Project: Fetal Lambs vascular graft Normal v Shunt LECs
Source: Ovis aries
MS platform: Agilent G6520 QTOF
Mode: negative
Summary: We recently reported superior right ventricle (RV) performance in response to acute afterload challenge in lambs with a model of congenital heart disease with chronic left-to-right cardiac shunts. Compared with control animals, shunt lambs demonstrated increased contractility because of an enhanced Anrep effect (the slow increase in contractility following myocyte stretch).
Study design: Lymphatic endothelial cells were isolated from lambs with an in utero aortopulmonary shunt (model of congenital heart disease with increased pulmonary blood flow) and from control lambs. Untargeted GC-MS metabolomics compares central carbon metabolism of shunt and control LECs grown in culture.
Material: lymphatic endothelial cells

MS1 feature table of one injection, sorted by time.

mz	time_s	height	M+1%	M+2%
188.942	12	1.1e3	-	-
253.024	12	9.1e2	-	-
445.186	14	1.2e3	-	-
186.966	15	1.1e3	-	-
1036.069	15	8.2e2	-	-
484.941	16	9.4e2	-	-
496.885	16	8.7e2	-	-
470.893	17	9.1e2	-	-
288.969	17	7.7e2	-	-
258.919	18	1.1e3	-	-
406.869	18	7.9e2	-	-
691.974	19	1.2e3	-	-
250.018	19	8.8e2	-	-
416.807	19	8.1e2	-	-
256.898	20	1.2e3	-	-
189.004	20	8.3e2	-	-
280.938	22	9.7e2	-	-
867.004	22	9.1e2	-	-
406.866	23	1.1e3	-	-
280.982	24	1.2e3	-	-
908.059	24	1.0e3	-	-
223.024	25	8.0e2	-	-
412.847	26	1.2e3	-	-
171.102	26	9.8e2	-	-
222.027	26	7.8e2	-	-
319.232	27	1.4e3	-	-
426.834	27	8.3e2	-	-
994.027	28	1.1e3	-	-
422.845	28	1.1e3	-	-
482.943	29	1.0e3	-	-
444.940	29	8.4e2	-	-
258.922	29	8.3e2	-	-
446.892	30	8.2e2	-	-
304.990	31	1.4e3	-	-
424.841	32	1.1e3	-	-
297.149	32	8.1e2	-	-
253.022	33	8.1e2	-	-
398.958	34	8.6e2	-	-
412.838	36	1.1e3	-	-
292.889	36	7.8e2	-	-
